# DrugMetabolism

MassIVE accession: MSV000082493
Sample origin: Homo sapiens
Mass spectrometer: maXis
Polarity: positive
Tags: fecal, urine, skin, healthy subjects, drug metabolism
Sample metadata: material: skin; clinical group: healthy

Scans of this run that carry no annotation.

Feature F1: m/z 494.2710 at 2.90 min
BEGIN PEAKS
89.056[6]
133.082[6]
144.076[3]
166.088[3]
175.093[2]
188.104[3]
265.135[2]
283.171[3]
298.162[2]
483.285[5]
483.778[3]
491.260[7]
491.764[8]
494.269[100]
END PEAKS

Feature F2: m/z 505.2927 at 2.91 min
BEGIN PEAKS
89.055[86]
133.083[70]
144.073[51]
166.088[100]
177.111[35]
188.102[44]
199.124[16]
210.115[36]
221.135[29]
232.127[21]
254.142[26]
276.152[15]
502.258[14]
503.257[10]
END PEAKS

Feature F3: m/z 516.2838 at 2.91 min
BEGIN PEAKS
89.055[2]
133.081[2]
144.076[3]
166.088[3]
188.099[2]
210.114[2]
211.171[3]
233.084[3]
505.287[5]
505.800[3]
513.277[9]
513.774[5]
514.281[3]
516.284[100]
END PEAKS

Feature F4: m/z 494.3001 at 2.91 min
BEGIN PEAKS
89.055[100]
102.063[25]
133.083[98]
134.084[23]
146.093[21]
155.095[40]
177.112[68]
199.125[27]
221.141[14]
243.151[21]
283.150[18]
283.178[14]
491.252[15]
491.755[16]
END PEAKS

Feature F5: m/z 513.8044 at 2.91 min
BEGIN PEAKS
89.054[93]
137.052[28]
144.072[45]
166.088[63]
177.110[28]
211.168[48]
232.126[57]
254.143[31]
283.181[29]
305.142[74]
505.288[100]
505.798[53]
511.270[42]
512.260[28]
END PEAKS

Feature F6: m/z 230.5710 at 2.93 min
BEGIN PEAKS
105.029[100]
106.034[11]
145.016[6]
149.057[29]
150.059[9]
160.988[14]
163.025[22]
179.000[33]
181.039[10]
184.005[3]
197.011[46]
207.053[24]
215.022[35]
225.064[15]
END PEAKS

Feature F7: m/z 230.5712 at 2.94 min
BEGIN PEAKS
105.030[100]
106.033[11]
145.013[5]
149.057[27]
150.061[8]
160.988[15]
163.027[16]
179.000[31]
181.037[10]
197.011[42]
207.054[18]
215.023[49]
216.026[3]
225.060[12]
END PEAKS

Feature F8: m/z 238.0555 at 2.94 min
BEGIN PEAKS
89.057[5]
105.030[100]
106.032[10]
143.148[6]
149.058[66]
150.981[5]
164.027[5]
182.973[19]
194.971[11]
195.008[6]
200.980[22]
212.984[15]
221.115[7]
221.153[7]
END PEAKS

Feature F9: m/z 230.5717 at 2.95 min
BEGIN PEAKS
105.030[100]
106.033[12]
145.015[12]
149.058[23]
150.059[11]
160.990[38]
163.023[24]
178.998[32]
181.039[27]
197.011[41]
207.054[14]
211.166[10]
215.021[39]
225.049[11]
END PEAKS

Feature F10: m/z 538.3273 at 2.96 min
BEGIN PEAKS
80.049[19]
89.055[98]
124.078[29]
133.082[100]
155.098[39]
164.103[22]
177.110[81]
199.123[20]
221.138[26]
230.069[59]
233.078[27]
528.807[14]
535.286[25]
535.801[15]
END PEAKS

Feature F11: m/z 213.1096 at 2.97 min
BEGIN PEAKS
105.027[7]
106.033[5]
112.038[2]
121.059[2]
126.048[3]
149.057[27]
150.061[58]
153.147[3]
178.057[3]
189.097[3]
193.084[3]
195.129[4]
197.124[3]
213.109[100]
END PEAKS

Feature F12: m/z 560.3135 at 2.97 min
BEGIN PEAKS
89.056[54]
124.076[8]
133.083[46]
155.096[18]
177.110[30]
199.125[7]
221.138[11]
243.154[6]
251.167[6]
265.159[6]
337.104[9]
351.183[7]
557.309[12]
560.312[100]
END PEAKS

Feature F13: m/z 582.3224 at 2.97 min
BEGIN PEAKS
89.055[4]
133.083[3]
144.073[4]
166.089[5]
188.101[5]
232.130[5]
421.157[3]
571.326[4]
571.842[3]
579.312[5]
579.847[5]
580.315[3]
580.339[3]
582.322[100]
END PEAKS

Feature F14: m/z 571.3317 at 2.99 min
BEGIN PEAKS
89.054[68]
133.082[100]
144.073[26]
166.090[40]
177.112[30]
184.072[28]
188.102[29]
210.114[56]
221.136[24]
267.048[19]
337.102[23]
365.138[82]
568.306[20]
569.300[26]
END PEAKS

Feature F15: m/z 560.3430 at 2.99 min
BEGIN PEAKS
89.055[44]
111.067[24]
133.083[100]
134.085[23]
165.063[13]
177.111[25]
199.112[15]
221.133[26]
251.162[20]
335.173[14]
337.105[60]
351.182[28]
351.212[22]
365.154[16]
END PEAKS

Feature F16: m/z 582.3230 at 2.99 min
BEGIN PEAKS
89.056[24]
124.076[13]
133.083[61]
146.092[7]
155.097[17]
177.110[32]
199.126[10]
221.142[11]
243.152[6]
265.162[8]
337.105[11]
579.310[7]
580.318[8]
582.324[100]
END PEAKS

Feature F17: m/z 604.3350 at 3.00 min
BEGIN PEAKS
89.056[2]
133.086[7]
166.090[4]
177.112[4]
210.116[3]
221.134[2]
232.130[3]
365.133[5]
593.349[6]
593.846[2]
601.327[7]
601.839[8]
602.360[6]
604.337[100]
END PEAKS

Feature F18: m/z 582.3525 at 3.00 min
BEGIN PEAKS
89.056[68]
124.078[33]
131.065[21]
133.082[81]
164.100[21]
168.108[18]
177.110[100]
199.125[20]
221.136[41]
265.168[22]
267.156[21]
337.106[38]
579.313[20]
579.352[31]
END PEAKS

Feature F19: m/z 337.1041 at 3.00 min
BEGIN PEAKS
151.073[1]
170.051[1]
217.100[1]
236.137[1]
242.078[1]
245.112[1]
264.168[1]
288.206[1]
290.114[1]
304.104[1]
319.195[1]
327.119[1]
335.181[19]
337.104[100]
END PEAKS

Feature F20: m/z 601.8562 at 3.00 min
BEGIN PEAKS
89.054[75]
124.077[37]
133.083[100]
155.099[17]
166.086[25]
168.108[17]
177.111[69]
199.123[32]
221.137[24]
265.165[21]
349.193[18]
366.141[16]
600.273[15]
601.863[34]
END PEAKS

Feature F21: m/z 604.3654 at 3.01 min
BEGIN PEAKS
89.054[38]
117.090[13]
133.083[100]
177.109[44]
199.127[24]
221.137[37]
243.148[13]
277.096[13]
289.105[14]
293.136[12]
337.108[37]
351.182[15]
365.132[14]
601.333[13]
END PEAKS

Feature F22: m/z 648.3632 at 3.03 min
BEGIN PEAKS
89.055[4]
144.074[7]
221.136[7]
295.154[3]
298.169[4]
337.105[47]
338.086[4]
338.115[6]
513.959[4]
637.870[5]
645.353[11]
645.882[11]
646.383[15]
648.363[100]
END PEAKS

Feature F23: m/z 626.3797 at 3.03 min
BEGIN PEAKS
89.055[10]
133.083[12]
177.110[8]
199.120[4]
221.139[5]
243.150[4]
456.994[3]
477.978[3]
478.996[3]
541.015[3]
622.028[3]
623.034[100]
623.341[3]
624.036[26]
END PEAKS

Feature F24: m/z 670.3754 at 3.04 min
BEGIN PEAKS
89.056[4]
133.085[6]
155.083[4]
166.092[5]
188.109[4]
189.107[3]
301.187[4]
329.160[3]
377.198[4]
666.835[3]
667.367[10]
667.900[6]
668.384[5]
670.374[100]
END PEAKS

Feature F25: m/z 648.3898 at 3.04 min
BEGIN PEAKS
89.056[21]
133.087[13]
146.093[6]
155.098[9]
166.086[6]
177.112[18]
199.124[9]
219.129[6]
333.168[6]
337.105[100]
338.109[14]
365.197[6]
392.212[6]
646.880[9]
END PEAKS

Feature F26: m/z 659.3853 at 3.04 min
BEGIN PEAKS
133.083[36]
166.087[26]
177.112[14]
181.049[100]
182.050[30]
188.101[14]
199.066[14]
232.127[18]
299.162[16]
317.119[12]
317.182[13]
343.102[39]
344.106[12]
656.333[13]
END PEAKS

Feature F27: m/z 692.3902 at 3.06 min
BEGIN PEAKS
89.054[10]
166.100[6]
210.115[5]
253.900[6]
337.113[6]
381.190[5]
391.211[8]
397.153[6]
449.251[7]
533.187[7]
689.916[11]
690.393[13]
690.441[5]
692.387[100]
END PEAKS

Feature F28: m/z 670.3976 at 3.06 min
BEGIN PEAKS
89.052[37]
133.083[100]
146.090[27]
177.107[28]
199.124[19]
221.116[25]
243.144[29]
337.113[19]
349.154[19]
377.193[26]
438.198[24]
575.340[25]
654.496[19]
667.888[24]
END PEAKS

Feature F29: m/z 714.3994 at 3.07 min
BEGIN PEAKS
133.081[8]
167.083[7]
188.099[7]
201.126[7]
245.153[8]
259.161[7]
314.680[7]
371.114[7]
494.490[8]
703.401[7]
711.284[7]
711.919[12]
712.414[12]
714.403[100]
END PEAKS

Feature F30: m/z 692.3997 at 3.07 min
BEGIN PEAKS
89.056[100]
90.059[37]
131.081[41]
151.069[39]
181.050[38]
201.126[36]
213.124[36]
316.174[44]
349.148[44]
367.217[39]
376.241[55]
405.240[37]
441.161[42]
690.390[53]
END PEAKS

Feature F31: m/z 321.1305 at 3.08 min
BEGIN PEAKS
115.070[3]
125.092[2]
136.039[3]
141.087[5]
145.082[3]
166.053[3]
199.044[3]
209.084[3]
247.090[6]
261.097[3]
303.134[3]
319.113[16]
319.144[4]
321.131[100]
END PEAKS

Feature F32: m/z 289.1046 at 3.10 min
BEGIN PEAKS
95.082[4]
97.057[2]
99.041[2]
161.060[2]
161.081[3]
176.113[2]
183.087[2]
231.064[11]
232.070[4]
255.069[2]
269.173[5]
271.043[2]
271.157[2]
289.104[100]
END PEAKS

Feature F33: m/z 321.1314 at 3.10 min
BEGIN PEAKS
130.984[6]
137.097[6]
155.104[11]
183.139[8]
201.129[6]
206.090[6]
229.081[6]
235.079[7]
247.079[12]
249.150[7]
319.104[11]
319.147[13]
319.191[8]
321.129[100]
END PEAKS

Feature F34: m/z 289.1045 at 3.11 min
BEGIN PEAKS
137.100[4]
161.062[4]
169.144[4]
179.069[5]
215.140[6]
231.066[8]
232.064[6]
243.042[4]
243.134[5]
249.076[4]
253.183[4]
281.011[5]
283.018[5]
289.105[100]
END PEAKS

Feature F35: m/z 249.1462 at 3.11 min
BEGIN PEAKS
95.048[3]
153.089[3]
160.054[3]
173.133[4]
197.035[5]
205.097[3]
221.098[4]
227.017[4]
229.085[3]
230.085[4]
243.141[4]
245.102[3]
246.004[3]
249.147[100]
END PEAKS

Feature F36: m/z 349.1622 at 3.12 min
BEGIN PEAKS
123.053[10]
131.003[9]
175.071[9]
177.000[7]
181.021[8]
195.117[8]
195.149[7]
211.130[8]
265.097[9]
274.217[8]
289.099[11]
294.155[9]
347.180[25]
349.162[100]
END PEAKS

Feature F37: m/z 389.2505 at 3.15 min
BEGIN PEAKS
123.115[2]
149.065[2]
151.032[2]
167.073[3]
173.119[2]
192.103[2]
250.837[2]
267.104[2]
316.127[3]
369.149[2]
373.192[3]
387.104[2]
387.177[3]
389.250[100]
END PEAKS

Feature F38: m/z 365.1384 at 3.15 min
BEGIN PEAKS
99.041[3]
117.088[3]
170.061[2]
175.131[5]
183.093[3]
191.058[2]
193.144[3]
207.096[2]
249.109[2]
347.182[2]
349.196[2]
363.113[2]
363.176[11]
365.136[100]
END PEAKS

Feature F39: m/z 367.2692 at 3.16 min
BEGIN PEAKS
117.086[12]
133.099[7]
149.131[5]
203.115[6]
225.105[9]
233.167[5]
267.159[8]
307.150[7]
333.175[7]
350.184[7]
365.139[100]
365.199[39]
365.236[14]
367.264[8]
END PEAKS

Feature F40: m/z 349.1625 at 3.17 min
BEGIN PEAKS
197.134[2]
205.128[2]
216.089[2]
217.046[2]
258.164[2]
267.740[2]
291.104[2]
302.112[2]
303.082[2]
313.234[2]
332.154[2]
347.115[9]
347.180[5]
349.163[100]
END PEAKS

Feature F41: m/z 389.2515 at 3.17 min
BEGIN PEAKS
93.064[3]
175.035[3]
177.125[3]
182.073[3]
199.103[3]
214.066[4]
219.103[3]
235.101[5]
245.068[6]
284.127[3]
319.100[3]
387.181[6]
387.252[6]
389.249[100]
END PEAKS

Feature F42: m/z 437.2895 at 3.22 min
BEGIN PEAKS
173.119[4]
195.098[4]
263.132[4]
265.011[4]
265.138[4]
283.023[7]
335.159[4]
340.060[4]
399.139[5]
417.220[4]
419.244[4]
435.137[4]
435.235[36]
437.288[100]
END PEAKS

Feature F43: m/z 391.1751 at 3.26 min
BEGIN PEAKS
157.082[7]
189.108[7]
203.131[7]
227.137[7]
245.137[9]
245.158[8]
262.119[27]
263.163[6]
277.137[8]
355.213[13]
373.223[25]
374.222[8]
389.192[33]
391.173[100]
END PEAKS

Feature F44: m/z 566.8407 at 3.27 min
BEGIN PEAKS
89.055[9]
124.077[11]
133.083[27]
177.108[12]
235.128[8]
337.103[100]
338.115[13]
411.232[9]
415.147[8]
563.339[8]
564.165[8]
564.289[9]
564.367[16]
565.310[28]
END PEAKS

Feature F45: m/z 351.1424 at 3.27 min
BEGIN PEAKS
81.065[12]
95.047[17]
123.036[17]
135.045[14]
197.015[14]
209.075[17]
233.114[18]
271.122[16]
291.116[16]
331.156[16]
333.198[19]
349.153[15]
349.195[100]
351.142[93]
END PEAKS

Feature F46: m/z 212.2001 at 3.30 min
BEGIN PEAKS
99.040[16]
105.027[21]
105.050[6]
133.099[22]
135.077[6]
135.114[48]
136.120[8]
149.034[7]
149.057[100]
150.060[12]
153.121[14]
154.130[5]
175.147[33]
193.159[6]
END PEAKS

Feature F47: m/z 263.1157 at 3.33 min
BEGIN PEAKS
179.102[2]
199.152[3]
201.092[3]
207.064[3]
209.063[2]
218.172[2]
247.135[2]
261.065[2]
261.111[100]
263.117[30]
END PEAKS

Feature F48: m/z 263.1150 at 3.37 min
BEGIN PEAKS
261.070[3]
261.109[100]
263.117[34]
END PEAKS

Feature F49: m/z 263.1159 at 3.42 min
BEGIN PEAKS
261.109[100]
263.114[26]
END PEAKS

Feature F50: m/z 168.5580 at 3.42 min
BEGIN PEAKS
105.029[100]
115.002[14]
119.965[7]
133.010[5]
144.957[4]
146.967[5]
148.998[3]
150.096[11]
157.050[24]
160.989[4]
162.084[4]
163.043[5]
165.971[4]
166.057[12]
END PEAKS

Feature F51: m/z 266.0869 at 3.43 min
BEGIN PEAKS
105.029[36]
117.090[18]
155.104[16]
163.074[81]
189.063[13]
196.953[14]
200.985[31]
207.027[22]
212.983[44]
230.993[12]
235.004[24]
241.012[14]
252.032[13]
253.014[100]
END PEAKS

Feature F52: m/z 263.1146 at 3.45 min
BEGIN PEAKS
233.087[2]
260.790[2]
261.062[2]
261.110[100]
263.115[31]
END PEAKS

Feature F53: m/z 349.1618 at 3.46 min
BEGIN PEAKS
83.081[8]
105.032[12]
125.036[7]
195.101[9]
221.140[10]
224.097[14]
235.201[9]
293.206[9]
296.085[11]
299.125[9]
307.156[10]
331.185[12]
347.146[50]
349.165[100]
END PEAKS

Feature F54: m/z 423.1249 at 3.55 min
BEGIN PEAKS
139.108[51]
156.007[28]
180.987[11]
185.107[11]
215.008[11]
227.130[11]
251.140[12]
285.020[100]
286.029[16]
287.016[31]
407.078[11]
421.213[12]
421.254[39]
423.126[49]
END PEAKS

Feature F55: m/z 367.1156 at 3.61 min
BEGIN PEAKS
126.985[4]
127.036[5]
176.116[5]
211.056[6]
219.133[5]
245.165[8]
249.130[5]
264.110[5]
290.137[5]
300.138[4]
352.248[4]
365.136[100]
365.192[21]
367.118[19]
END PEAKS

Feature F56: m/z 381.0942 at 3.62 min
BEGIN PEAKS
99.039[9]
148.119[6]
151.073[6]
196.169[7]
233.078[38]
275.122[6]
280.179[5]
329.140[7]
345.213[6]
346.094[5]
355.097[7]
366.097[5]
379.215[11]
381.098[100]
END PEAKS

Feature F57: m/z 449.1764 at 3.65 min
BEGIN PEAKS
89.056[10]
105.032[4]
149.020[27]
149.058[77]
150.023[3]
150.060[4]
193.084[21]
194.087[5]
244.064[3]
351.214[3]
447.200[6]
447.229[4]
447.277[5]
449.178[100]
END PEAKS

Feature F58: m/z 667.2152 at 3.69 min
BEGIN PEAKS
214.047[2]
263.156[3]
337.106[44]
338.111[10]
353.100[100]
354.103[26]
354.146[2]
410.700[2]
465.144[2]
528.324[2]
665.324[2]
665.405[7]
665.473[2]
END PEAKS

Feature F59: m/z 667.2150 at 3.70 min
BEGIN PEAKS
149.057[12]
247.118[10]
337.102[89]
338.107[26]
351.216[11]
353.021[10]
353.098[100]
354.105[22]
363.196[9]
411.112[9]
609.220[11]
665.282[17]
665.351[13]
665.420[18]
END PEAKS

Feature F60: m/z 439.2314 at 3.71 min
BEGIN PEAKS
197.110[9]
212.960[8]
246.151[11]
251.122[13]
285.022[12]
294.108[15]
312.127[20]
372.169[9]
399.083[9]
436.280[21]
437.156[12]
437.247[13]
437.277[24]
439.229[100]
END PEAKS

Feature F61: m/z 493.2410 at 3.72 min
BEGIN PEAKS
167.106[3]
171.077[3]
215.135[3]
279.160[3]
289.180[3]
313.192[4]
317.096[3]
365.176[4]
407.258[3]
418.239[4]
444.330[3]
490.259[4]
491.299[13]
493.240[100]
END PEAKS

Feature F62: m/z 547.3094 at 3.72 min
BEGIN PEAKS
189.113[9]
217.103[13]
227.126[16]
233.075[9]
245.137[11]
337.105[100]
338.110[14]
339.106[12]
355.215[16]
359.208[14]
369.231[14]
371.250[8]
529.300[14]
545.358[21]
END PEAKS

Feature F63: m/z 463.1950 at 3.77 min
BEGIN PEAKS
149.058[5]
163.081[3]
195.111[3]
233.077[4]
283.029[3]
347.111[10]
447.203[4]
447.311[4]
449.920[5]
461.224[5]
461.255[5]
461.284[7]
461.316[4]
463.193[100]
END PEAKS

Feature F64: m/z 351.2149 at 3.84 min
BEGIN PEAKS
81.064[7]
120.086[9]
167.070[7]
183.115[13]
223.120[7]
241.197[7]
244.117[8]
289.213[16]
309.001[9]
313.665[8]
333.205[7]
335.201[8]
349.196[48]
351.216[100]
END PEAKS

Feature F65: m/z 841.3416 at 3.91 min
BEGIN PEAKS
187.144[4]
339.196[7]
434.228[4]
437.229[4]
528.679[5]
611.643[4]
631.784[4]
661.284[5]
721.301[8]
722.308[4]
781.325[25]
782.333[8]
783.326[4]
841.344[100]
END PEAKS

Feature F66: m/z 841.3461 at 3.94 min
BEGIN PEAKS
221.137[2]
246.143[2]
279.172[3]
339.198[5]
340.212[2]
434.287[2]
481.216[2]
541.233[2]
721.303[6]
781.330[21]
782.319[5]
783.330[4]
839.432[1]
841.346[100]
END PEAKS

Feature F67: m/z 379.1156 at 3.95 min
BEGIN PEAKS
112.085[3]
121.061[3]
150.068[3]
211.110[3]
247.158[3]
264.099[3]
281.140[3]
306.182[3]
319.193[3]
320.657[3]
324.040[4]
377.201[5]
377.229[7]
379.115[100]
END PEAKS

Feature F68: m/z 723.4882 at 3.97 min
BEGIN PEAKS
202.097[11]
275.203[11]
337.102[12]
365.141[18]
369.100[22]
377.189[12]
381.126[14]
517.315[11]
677.802[16]
720.375[13]
721.292[23]
721.410[26]
721.469[34]
723.482[100]
END PEAKS

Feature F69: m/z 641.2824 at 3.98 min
BEGIN PEAKS
227.125[15]
245.057[9]
246.080[7]
325.153[9]
453.183[36]
454.177[7]
467.279[7]
471.190[11]
483.190[6]
501.705[7]
578.404[7]
607.324[12]
639.333[14]
641.283[100]
END PEAKS

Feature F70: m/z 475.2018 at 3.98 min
BEGIN PEAKS
89.055[25]
117.088[27]
149.056[49]
163.071[100]
295.126[21]
321.145[22]
335.168[20]
355.165[25]
361.132[19]
415.173[19]
472.245[46]
473.245[35]
473.337[23]
473.376[18]
END PEAKS

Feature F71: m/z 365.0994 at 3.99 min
BEGIN PEAKS
177.087[4]
180.986[7]
183.108[3]
184.016[3]
243.102[6]
244.052[3]
303.113[3]
304.122[3]
305.086[3]
347.249[3]
363.172[3]
363.216[4]
363.256[4]
365.099[100]
END PEAKS

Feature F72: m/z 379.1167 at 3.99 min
BEGIN PEAKS
133.104[18]
163.074[13]
165.130[13]
200.980[7]
243.147[8]
279.219[9]
295.098[9]
323.191[11]
340.074[8]
370.147[11]
372.239[9]
377.159[10]
377.228[13]
379.116[100]
END PEAKS

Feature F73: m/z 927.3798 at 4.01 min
BEGIN PEAKS
331.190[2]
367.148[1]
427.253[2]
567.258[2]
687.302[2]
688.258[2]
747.324[4]
807.352[5]
867.357[18]
868.372[8]
883.046[2]
884.053[2]
924.509[3]
927.381[100]
END PEAKS

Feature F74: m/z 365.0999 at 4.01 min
BEGIN PEAKS
95.079[7]
125.055[5]
152.993[9]
162.977[9]
180.988[40]
198.998[6]
203.130[6]
215.023[8]
237.050[14]
243.100[7]
311.125[9]
356.143[5]
363.247[10]
365.102[100]
END PEAKS

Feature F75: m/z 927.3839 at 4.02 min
BEGIN PEAKS
268.262[3]
305.189[1]
365.209[4]
371.335[2]
438.205[1]
485.250[1]
687.312[2]
741.274[1]
807.335[3]
808.349[3]
867.359[13]
868.352[6]
869.366[2]
927.384[100]
END PEAKS

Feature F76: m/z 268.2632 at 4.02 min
BEGIN PEAKS
95.080[1]
107.084[2]
111.078[2]
141.984[1]
172.109[1]
177.163[1]
181.034[1]
211.206[2]
215.020[1]
236.081[2]
242.134[3]
249.150[2]
256.132[1]
268.263[100]
END PEAKS

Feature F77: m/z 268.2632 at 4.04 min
BEGIN PEAKS
95.080[2]
102.050[2]
179.057[2]
194.162[3]
195.084[2]
197.152[3]
211.100[2]
211.212[2]
212.201[3]
235.203[3]
246.981[2]
248.171[3]
251.193[4]
268.262[100]
END PEAKS

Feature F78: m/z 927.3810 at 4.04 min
BEGIN PEAKS
195.105[1]
263.180[1]
305.192[1]
365.209[2]
371.324[2]
437.190[2]
747.317[2]
763.122[1]
807.339[5]
867.360[16]
868.371[3]
869.361[2]
908.369[1]
927.382[100]
END PEAKS

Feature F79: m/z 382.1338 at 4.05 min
BEGIN PEAKS
167.111[8]
178.102[9]
195.006[8]
195.117[9]
211.146[7]
259.095[11]
259.164[7]
284.163[7]
334.211[7]
338.303[9]
339.100[7]
340.326[7]
362.221[7]
382.133[100]
END PEAKS

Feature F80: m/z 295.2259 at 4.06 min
BEGIN PEAKS
95.081[20]
119.081[15]
127.109[27]
133.100[12]
146.099[13]
147.113[18]
149.128[25]
151.109[22]
159.117[15]
179.143[20]
189.117[17]
277.218[100]
278.217[16]
279.235[25]
END PEAKS

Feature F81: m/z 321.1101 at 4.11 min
BEGIN PEAKS
145.083[7]
154.929[10]
165.050[9]
169.120[8]
172.938[10]
189.070[6]
233.155[8]
263.072[6]
273.303[7]
301.213[22]
302.223[18]
304.132[6]
304.237[7]
321.109[100]
END PEAKS

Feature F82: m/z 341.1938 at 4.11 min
BEGIN PEAKS
105.031[15]
121.098[3]
123.114[3]
163.072[19]
189.111[4]
223.078[3]
223.115[3]
285.131[7]
289.941[4]
325.200[6]
339.079[3]
339.113[8]
339.240[7]
341.194[100]
END PEAKS

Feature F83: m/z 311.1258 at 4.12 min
BEGIN PEAKS
135.117[12]
137.061[9]
142.933[13]
155.103[24]
157.084[10]
173.122[14]
249.181[11]
273.148[10]
277.219[13]
291.193[10]
291.212[10]
293.210[20]
295.228[18]
311.127[100]
END PEAKS

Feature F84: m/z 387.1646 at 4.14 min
BEGIN PEAKS
136.920[18]
154.929[21]
163.066[6]
172.941[21]
202.158[6]
214.043[5]
223.124[5]
259.095[6]
323.120[21]
341.128[100]
342.132[8]
343.128[11]
359.141[45]
377.159[10]
END PEAKS

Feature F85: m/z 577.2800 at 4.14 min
BEGIN PEAKS
99.077[5]
142.936[8]
261.112[8]
311.127[100]
312.131[11]
337.084[8]
337.109[17]
338.106[9]
365.134[13]
375.196[4]
469.182[5]
499.353[5]
575.327[7]
575.376[4]
END PEAKS

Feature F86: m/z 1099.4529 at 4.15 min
BEGIN PEAKS
213.121[1]
337.110[2]
559.257[2]
679.314[3]
799.341[2]
859.381[1]
919.394[2]
979.412[2]
980.416[2]
1039.437[5]
1040.438[5]
1041.447[2]
1097.440[2]
1099.453[100]
END PEAKS

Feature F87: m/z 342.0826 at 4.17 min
BEGIN PEAKS
105.029[73]
106.033[5]
149.057[100]
150.060[6]
163.074[7]
212.986[5]
238.999[15]
265.012[10]
267.015[5]
283.026[69]
284.031[10]
285.027[17]
340.110[4]
342.083[13]
END PEAKS

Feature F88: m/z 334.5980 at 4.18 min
BEGIN PEAKS
105.030[22]
106.032[2]
149.058[100]
150.060[34]
151.063[3]
160.989[4]
179.001[11]
180.002[2]
197.011[10]
215.020[6]
267.055[7]
273.078[5]
282.083[3]
285.062[8]
END PEAKS

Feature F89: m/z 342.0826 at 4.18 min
BEGIN PEAKS
105.029[89]
149.057[100]
150.061[12]
163.071[7]
212.983[6]
239.000[15]
265.015[17]
267.016[9]
281.028[7]
283.027[91]
284.033[10]
285.026[16]
340.112[6]
342.083[13]
END PEAKS

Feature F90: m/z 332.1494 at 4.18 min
BEGIN PEAKS
105.030[7]
149.057[100]
150.060[9]
END PEAKS

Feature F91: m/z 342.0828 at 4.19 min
BEGIN PEAKS
105.029[91]
149.057[100]
150.060[8]
163.073[17]
212.981[6]
238.998[17]
265.016[19]
267.021[5]
281.035[9]
283.026[78]
284.028[15]
285.025[16]
340.115[11]
342.085[9]
END PEAKS
